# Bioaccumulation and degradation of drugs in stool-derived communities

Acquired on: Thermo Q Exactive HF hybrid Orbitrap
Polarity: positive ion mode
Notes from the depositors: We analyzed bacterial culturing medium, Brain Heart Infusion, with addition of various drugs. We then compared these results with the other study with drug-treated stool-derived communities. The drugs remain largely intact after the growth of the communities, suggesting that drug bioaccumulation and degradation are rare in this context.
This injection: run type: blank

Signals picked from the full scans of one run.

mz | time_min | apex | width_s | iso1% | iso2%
176.1031 | 2.82 | 7.0e4 | 2 | - | -
230.1136 | 2.82 | 6.5e4 | 2 | - | -
139.0503 | 2.82 | 6.3e4 | 14 | - | -
131.0898 | 2.82 | 4.7e4 | 16 | - | -
152.0769 | 2.82 | 4.4e4 | 2 | - | -
81.0452 | 2.82 | 4.2e4 | 12 | - | -
246.0253 | 2.83 | 2.4e5 | 2 | - | -
183.1468 | 2.83 | 2.4e5 | 2 | - | -
272.9859 | 2.83 | 1.5e5 | 2 | - | -
302.9756 | 2.83 | 1.3e5 | 2 | - | -
324.9577 | 2.83 | 1.1e5 | 2 | - | -
251.0040 | 2.83 | 9.6e4 | 2 | - | -
166.1205 | 2.83 | 7.1e4 | 2 | - | -
492.8163 | 2.83 | 4.3e4 | 5 | - | -
165.1371 | 2.83 | 4.3e4 | 13 | - | -
120.0907 | 2.83 | 3.9e4 | 11 | - | -
198.2364 | 2.83 | 3.6e4 | 17 | - | -
129.0741 | 2.83 | 3.4e4 | 9 | - | -
294.9681 | 2.84 | 1.2e5 | 2 | - | -
132.0963 | 2.84 | 1.2e5 | 7 | - | -
168.0768 | 2.84 | 1.1e5 | 5 | - | -
217.0253 | 2.84 | 9.5e4 | 2 | - | -
268.0071 | 2.84 | 5.5e4 | 2 | - | -
123.1000 | 2.84 | 3.1e4 | 3 | - | -
172.9564 | 2.85 | 1.1e5 | 4 | - | -
163.1297 | 2.85 | 9.0e4 | 3 | - | -
287.8889 | 2.85 | 5.2e4 | 4 | - | -
168.9195 | 2.85 | 5.1e4 | 3 | - | -
277.9102 | 2.85 | 3.9e4 | 2 | - | -
200.9958 | 2.85 | 3.8e4 | 4 | - | -
104.0532 | 2.85 | 3.8e4 | 8 | - | -
60.0450 | 2.86 | 7.9e5 | 8 | - | -
209.9460 | 2.86 | 1.7e5 | 5 | - | -
196.1612 | 2.86 | 1.3e5 | 5 | - | -
158.9643 | 2.86 | 8.3e4 | 4 | - | -
355.8760 | 2.86 | 7.0e4 | 4 | - | -
242.9827 | 2.86 | 6.1e4 | 5 | - | -
328.9155 | 2.86 | 6.1e4 | 4 | - | -
236.9070 | 2.86 | 5.4e4 | 3 | - | -
303.8837 | 2.86 | 5.3e4 | 4 | - | -
181.0972 | 2.86 | 5.2e4 | 8 | - | -
201.9913 | 2.86 | 4.5e4 | 5 | - | -
495.8141 | 2.86 | 3.8e4 | 4 | - | -
224.0119 | 2.86 | 3.4e4 | 3 | - | -
254.9491 | 2.86 | 3.1e4 | 2 | - | -
95.0495 | 2.86 | 2.3e5 | 23 | - | -
90.9770 | 2.86 | 2.1e5 | 5 | - | -
365.1057 | 2.86 | 1.1e5 | 3 | - | -
304.8940 | 2.86 | 1.1e5 | 4 | - | -
226.9514 | 2.86 | 7.2e4 | 3 | - | -
199.9755 | 2.86 | 6.6e4 | 5 | - | -
287.9802 | 2.86 | 4.2e4 | 4 | - | -
314.8496 | 2.86 | 4.1e4 | 2 | - | -
139.9632 | 2.86 | 3.7e4 | 5 | - | -
80.9483 | 2.86 | 3.6e4 | 3 | - | -
121.0691 | 2.86 | 3.6e4 | 2 | - | -
199.1695 | 2.86 | 3.2e4 | 3 | - | -
77.0395 | 2.87 | 1.6e5 | 5 | - | -
236.9983 | 2.87 | 1.5e5 | 11 | - | -
512.8224 | 2.87 | 8.5e4 | 13 | - | -
470.8123 | 2.87 | 5.1e4 | 7 | - | -
251.8887 | 2.87 | 4.9e4 | 2 | - | -
283.8762 | 2.87 | 4.9e4 | 4 | - | -
535.8382 | 2.87 | 4.7e4 | 5 | - | -
156.1019 | 2.87 | 4.5e4 | 30 | - | -
133.1081 | 2.87 | 4.1e4 | 2 | - | -
301.1407 | 2.87 | 3.1e4 | 3 | - | -
184.0733 | 2.88 | 2.3e5 | 4 | - | -
214.1001 | 2.88 | 1.9e5 | 7 | - | -
220.8910 | 2.88 | 9.8e4 | 7 | - | -
236.9387 | 2.88 | 7.7e4 | 5 | - | -
253.1797 | 2.88 | 5.1e4 | 2 | - | -
206.1519 | 2.88 | 4.8e4 | 3 | - | -
167.1068 | 2.88 | 3.8e4 | 3 | - | -
223.0965 | 2.88 | 3.5e4 | 7 | - | -
433.3312 | 2.88 | 3.0e4 | 5 | - | -
309.2271 | 2.88 | 2.9e4 | 2 | - | -
274.1875 | 2.88 | 9.2e4 | 3 | - | -
244.1909 | 2.88 | 4.6e4 | 2 | - | -
185.1286 | 2.88 | 3.8e4 | 5 | - | -
191.1276 | 2.88 | 3.7e4 | 6 | - | -
184.1333 | 2.88 | 3.7e4 | 5 | - | -
195.1128 | 2.88 | 3.6e4 | 4 | - | -
228.9907 | 2.88 | 3.5e4 | 2 | - | -
229.1994 | 2.88 | 3.5e4 | 3 | - | -
191.0816 | 2.88 | 3.5e4 | 6 | - | -
95.0859 | 2.88 | 3.3e4 | 3 | - | -
178.0087 | 2.89 | 1.1e5 | 3 | - | -
132.0739 | 2.89 | 8.3e4 | 16 | - | -
60.0579 | 2.89 | 8.3e4 | 11 | - | -
196.1203 | 2.89 | 7.2e4 | 7 | - | -
196.1557 | 2.89 | 6.4e4 | 11 | - | -
288.8784 | 2.89 | 5.0e4 | 3 | - | -
204.1232 | 2.89 | 4.5e4 | 6 | - | -
304.2483 | 2.89 | 3.8e4 | 3 | - | -
212.1644 | 2.89 | 3.7e4 | 2 | - | -
167.1008 | 2.89 | 3.5e4 | 6 | - | -
208.1542 | 2.89 | 3.4e4 | 5 | - | -
297.9674 | 2.89 | 3.1e4 | 2 | - | -
96.0559 | 2.89 | 2.9e4 | 4 | - | -
